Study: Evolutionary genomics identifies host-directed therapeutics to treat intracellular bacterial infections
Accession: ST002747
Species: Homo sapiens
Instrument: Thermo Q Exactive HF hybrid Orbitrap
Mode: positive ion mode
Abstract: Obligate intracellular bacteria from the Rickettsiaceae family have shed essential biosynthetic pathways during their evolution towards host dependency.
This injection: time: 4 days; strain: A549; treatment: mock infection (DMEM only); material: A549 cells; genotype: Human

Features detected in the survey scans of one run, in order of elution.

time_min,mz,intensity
1.29,256.0629,3.8e5
1.29,342.2485,3.0e5
1.29,331.2047,2.7e5
1.31,316.1864,8.8e5
1.31,314.2170,5.9e5
1.31,382.2433,3.6e5
1.31,235.0262,3.5e5
1.31,406.2003,3.0e5
1.31,181.1587,2.4e5
1.31,163.1481,2.4e5
1.31,179.1277,1.3e6
1.31,339.1364,1.3e6
1.31,156.9858,9.5e5
1.31,180.1746,5.9e5
1.31,295.9948,5.7e5
1.31,144.1018,5.6e5
1.31,289.2483,5.5e5
1.31,196.1546,5.3e5
1.31,491.3087,5.1e5
1.31,254.9681,4.9e5
1.31,248.9771,4.7e5
1.31,61.0466,4.2e5
1.31,200.1279,4.1e5
1.31,530.8822,3.9e5
1.31,208.1694,3.7e5
1.31,209.9459,3.7e5
1.31,209.1535,3.7e5
1.31,680.4793,3.1e5
1.31,227.1640,3.1e5
1.31,312.0893,3.1e5
1.31,61.0476,3.0e5
1.31,268.9831,2.9e5
1.31,249.9754,2.7e5
1.31,245.1748,2.7e5
1.31,454.8613,2.7e5
1.31,248.1491,2.5e5
1.31,531.8812,2.3e5
1.31,423.8633,2.3e5
1.32,187.1327,1.1e6
1.32,166.0497,7.9e5
1.32,387.2671,6.5e5
1.32,267.9962,4.2e5
1.32,224.2006,3.5e5
1.32,462.8945,3.4e5
1.32,240.1440,2.8e5
1.33,303.1733,2.4e6
1.33,396.9025,2.2e6
1.33,513.3217,5.9e5
1.33,165.0480,4.9e5
1.33,394.9072,3.4e5
1.33,355.8761,2.5e5
1.33,117.1022,1.2e6
1.33,103.0865,5.1e5
1.33,358.2430,2.7e5
1.34,307.1319,3.7e5
1.34,535.3346,3.5e5
1.34,214.1013,2.8e5
1.35,227.1752,2.5e6
1.35,74.0600,1.2e6
1.35,255.0424,7.9e5
1.35,115.0885,5.6e5
1.35,94.0651,3.0e5
1.36,284.2065,1.3e6
1.36,162.0759,8.6e5
1.36,360.2126,7.1e5
1.36,213.1482,6.2e5
1.36,206.1021,5.4e5
1.36,96.0807,2.5e5
1.36,317.1888,2.5e6
1.36,284.0577,2.3e6
1.36,90.0550,2.2e6
1.36,267.1799,1.9e6
1.36,261.1266,1.7e6
1.36,270.0422,1.5e6
1.36,247.1110,1.4e6
1.36,153.1273,1.3e6
1.36,135.1167,1.3e6
1.36,296.1701,1.3e6
1.36,238.1647,1.1e6
1.36,202.1436,1.1e6
1.36,328.2326,1.0e6
1.36,184.1330,9.9e5
1.36,123.0803,9.5e5
1.36,167.1066,8.8e5
1.36,275.1421,8.8e5
1.36,97.0648,8.5e5
1.36,306.1547,7.9e5
1.36,115.0753,7.8e5
1.36,234.1334,7.8e5
1.36,235.1175,7.5e5
1.36,217.1066,7.3e5
1.36,304.1760,7.1e5
1.36,276.1441,6.9e5
1.36,514.3219,6.5e5
1.36,125.0960,6.3e5
1.36,185.1170,6.2e5
1.36,227.1275,6.2e5
1.36,252.1440,6.2e5
1.36,290.1597,6.0e5
1.36,142.0862,5.8e5
1.36,320.1701,5.5e5
1.36,91.0542,5.4e5
1.36,183.1015,5.4e5
1.36,181.1221,4.9e5
1.36,262.1646,4.9e5
1.36,107.0855,4.8e5
1.36,93.0699,4.6e5
1.36,109.1011,4.6e5
1.36,241.1432,4.5e5
1.36,213.1119,4.4e5
1.36,334.1857,4.2e5
1.36,101.0597,4.0e5
1.36,155.1066,4.0e5
1.36,348.2012,3.9e5
1.36,111.0804,3.8e5
1.36,169.1223,3.8e5
1.36,141.0909,3.7e5
1.36,139.1116,3.5e5
1.36,267.1590,3.3e5
1.36,289.1212,3.2e5
1.36,370.2585,3.2e5
1.36,109.0648,3.0e5
1.36,113.0597,2.4e5
1.37,288.1551,2.2e6
1.37,129.1022,1.6e6
1.37,142.1226,1.5e6
1.37,458.2606,1.4e6
1.37,332.1812,1.4e6
1.37,330.2459,1.3e6
1.37,229.1181,1.2e6
1.37,247.1285,1.2e6
1.37,387.2234,1.2e6
1.37,165.1121,1.1e6
1.37,156.1018,1.1e6
1.37,174.1124,9.8e5
1.37,116.0817,8.9e5
1.37,158.1174,7.9e5
1.37,182.1386,7.8e5
1.37,86.0600,6.9e5
1.37,153.0909,6.6e5
1.37,126.0913,6.6e5
1.37,226.1284,6.2e5
1.37,288.1991,5.6e5
1.37,270.1545,5.3e5
1.37,358.2071,4.7e5
1.37,128.1069,4.3e5
1.37,205.1433,4.2e5
1.37,143.1066,4.2e5
1.37,139.0753,3.5e5
1.37,152.1069,3.3e5
1.37,128.0705,3.3e5
1.37,154.0861,2.9e5
1.38,246.1520,2.6e6
1.38,368.4249,1.7e6
1.38,97.0396,1.1e6
1.38,334.1427,1.1e6
1.38,233.1127,9.1e5
1.38,327.2010,9.1e5
1.38,782.5686,6.6e5
1.38,333.0386,5.7e5
1.38,120.0655,3.8e5
1.38,743.5771,3.2e5
1.38,77.0390,3.1e5
1.38,140.1069,2.7e5
1.38,720.5876,2.5e6
1.38,240.1802,2.5e6
1.38,788.6137,2.5e6
1.38,177.1120,2.4e6
1.38,520.3325,2.3e6
1.38,692.5578,1.8e6
1.38,784.5840,1.8e6
1.38,756.5531,1.6e6
1.38,342.3364,1.5e6
1.38,564.3586,1.5e6
1.38,716.5576,1.5e6
1.38,370.3676,1.4e6
1.38,401.2615,1.3e6
1.38,608.3847,1.0e6
1.38,770.6042,1.0e6
1.38,445.2878,9.8e5
1.38,357.2355,7.9e5
1.38,652.4109,7.8e5
1.38,81.3932,7.6e5
1.38,772.6198,7.4e5
1.38,690.5425,7.4e5
1.38,72.0444,6.1e5
1.38,768.5890,5.8e5
1.38,84.5078,5.7e5
1.38,398.3992,5.6e5
1.38,214.2527,4.8e5
1.38,720.5514,4.8e5
1.38,81.3948,4.3e5
1.38,165.0958,3.7e5
1.38,81.5047,3.6e5
1.38,235.0261,3.3e5
1.38,84.5094,3.2e5
1.38,773.5269,3.2e5
1.38,724.5264,3.1e5
1.38,84.2838,2.9e5
1.38,772.5826,2.9e5
1.38,318.1656,2.7e5
1.38,163.9904,2.7e5
1.39,110.5218,1.5e6
1.39,678.5067,1.1e6
1.39,746.5679,9.8e5
1.39,423.2745,9.6e5
1.39,149.0788,5.2e5
1.39,108.0807,5.0e5
1.39,99.0134,4.2e5
1.39,185.2010,4.2e5
1.39,696.4365,4.0e5
1.39,812.6143,3.8e5
1.39,810.5994,3.5e5
1.39,753.6118,3.3e5
1.39,833.4814,3.2e5
1.39,860.5093,2.9e5
1.39,104.0705,2.6e5
1.39,190.1429,2.3e5
1.39,379.2484,1.2e6
1.39,230.2477,8.9e5
1.39,467.3010,6.9e5
1.39,109.5216,6.1e5
1.39,205.0170,5.9e5
1.39,489.3146,5.3e5
1.39,577.3663,5.1e5
1.39,345.1765,5.0e5
1.39,555.3530,3.5e5
1.39,183.1356,2.7e5
1.40,130.0863,1.3e6
1.40,206.1387,5.9e5
1.40,182.9776,5.4e5
1.40,511.8288,4.7e5
1.40,533.3401,3.8e5
1.40,480.7201,2.7e5
1.40,599.3789,2.7e5
1.41,196.1546,1.9e6
1.41,107.0702,5.1e5
1.41,400.3419,5.1e5
1.41,318.7919,3.8e5
1.41,84.0808,1.5e6
1.41,285.8933,1.2e6
1.41,123.4399,1.2e6
1.41,122.6721,1.2e6
1.41,138.0913,1.1e6
1.41,96.0443,1.1e6
1.41,290.2686,1.0e6
1.41,78.0341,7.9e5
1.41,116.1434,6.9e5
1.41,286.8917,6.2e5
1.41,173.0783,5.6e5
1.41,303.9037,4.4e5
1.41,307.8995,4.3e5
1.41,364.7974,4.1e5
1.41,300.2894,3.8e5
1.41,114.1277,3.8e5
1.41,225.0150,2.8e5
1.41,272.2583,2.4e5
1.41,226.2164,2.2e5
1.42,119.0604,1.9e6
1.42,359.8183,1.5e6
1.42,327.9180,1.2e6
1.42,389.2027,1.1e6
1.42,264.0065,1.1e6
1.42,164.0817,1.0e6
1.42,266.0067,9.8e5
1.42,133.0970,7.3e5
1.42,433.8189,6.9e5
1.42,405.8240,6.8e5
1.42,332.9109,6.8e5
1.42,246.8627,6.6e5
1.42,318.8864,5.7e5
1.42,398.3262,5.3e5
1.42,227.1388,5.0e5
1.42,141.0658,4.3e5
1.42,199.1805,4.0e5
1.42,204.0978,3.7e5
1.42,215.0878,3.6e5
1.42,328.3208,3.5e5
1.42,464.7222,3.5e5
1.42,304.8914,3.2e5
1.42,270.3150,2.7e5
1.43,326.9197,1.9e6
1.43,157.0351,9.1e5
1.43,178.9459,7.3e5
1.43,505.7485,6.3e5
1.43,122.0472,4.9e5
1.43,302.3053,4.1e5
1.43,103.1311,3.6e5
1.43,407.8234,6.0e5
1.43,80.0206,5.2e5
1.43,356.3520,2.5e5
1.45,83.0604,2.4e6
1.45,372.3104,4.9e5
1.45,219.0975,4.6e5
1.45,228.1957,3.1e5
1.45,125.1073,2.9e5
1.45,118.0862,8.3e5
1.45,157.1699,7.0e5
1.45,191.1542,4.1e5
1.45,210.0583,2.4e5
1.46,274.2738,1.3e6
1.46,227.1752,1.2e6
1.46,211.1327,4.3e5
1.46,286.3102,4.2e5
1.46,230.2475,3.5e5
1.47,370.2947,3.7e5
1.47,216.0952,3.1e5
1.47,187.9991,2.8e5
1.47,106.0862,2.6e5
1.47,219.1743,3.6e5
1.47,180.1594,2.8e5
1.48,359.9461,4.4e5
1.49,95.0855,3.0e5
1.49,168.0655,2.7e5
1.49,130.5771,1.2e6
1.49,129.7424,1.1e6
1.49,113.1154,5.3e5
1.49,201.9909,3.2e5
1.50,195.1571,5.2e5
1.50,338.3416,3.7e5
1.51,129.7425,7.9e5
1.51,184.9893,4.3e5
1.51,139.9987,4.0e5
1.52,185.9832,3.2e5
1.52,180.1592,3.1e5
1.53,145.9855,5.8e5
1.53,213.9826,3.6e5
1.53,217.0885,3.4e5
1.54,215.0874,3.8e5
1.54,295.2870,3.1e5
1.55,302.9158,3.5e5
1.55,70.0652,3.6e5
1.56,224.2006,4.4e5
1.56,104.0706,4.3e5
1.58,188.9783,4.7e5
1.58,123.0574,4.6e5
1.58,198.1767,3.0e5
1.59,131.1682,7.7e5
1.59,180.1593,2.9e5
1.59,174.9532,5.7e5
1.59,140.9615,3.4e5
1.60,147.9836,3.5e5
1.60,72.9372,2.7e5
1.61,172.9563,1.1e6
1.61,130.1042,5.0e5
1.61,135.1018,3.7e5
1.61,183.9816,3.5e5
1.62,130.1746,1.2e6
1.62,130.0496,7.0e5
1.63,121.0397,2.4e6
1.63,223.9882,1.0e6
1.63,93.0738,9.3e5
1.63,211.1329,5.0e5
1.63,149.0233,3.6e5
1.63,228.1959,3.5e5
1.63,183.1936,3.2e5
1.63,139.9988,3.0e5
1.64,129.7421,1.0e6
1.64,333.0200,6.4e5
1.64,72.0810,6.3e5
1.64,109.0223,3.3e5
1.64,251.1853,3.1e5
1.64,182.9808,6.3e5
1.65,328.0411,8.2e5
1.65,162.0761,4.6e5
1.65,130.1231,4.5e5
1.65,296.1351,1.3e6
1.65,140.0538,3.9e5
1.66,102.0913,3.2e5
1.67,140.9615,3.4e5
1.67,256.0269,3.2e5
1.67,210.0583,2.4e5
1.68,537.5355,2.6e5
1.68,129.7423,9.2e5
1.70,212.1491,1.6e6
1.70,299.9124,1.3e6
1.70,87.0553,8.6e5
1.70,268.2015,5.0e5
1.70,324.2740,4.2e5
1.70,240.1806,4.2e5
1.70,116.0820,4.0e5
1.70,109.0223,3.0e5
1.72,130.5772,1.5e6
1.72,110.5217,5.7e5
1.72,199.1805,2.6e5
1.73,70.0652,3.9e5
1.74,73.0889,5.8e5
1.75,119.0684,4.0e5
1.76,84.0808,4.1e5
1.76,158.9487,1.5e6
1.76,72.0810,8.9e5
1.77,256.1754,9.3e5
1.77,198.9783,7.1e5
1.77,243.0020,6.6e5
1.77,215.0875,3.6e5
1.78,60.0446,8.8e5
1.78,415.0113,4.9e5
1.78,133.0760,4.7e5
1.78,420.9116,2.6e5
1.78,239.1488,1.3e6
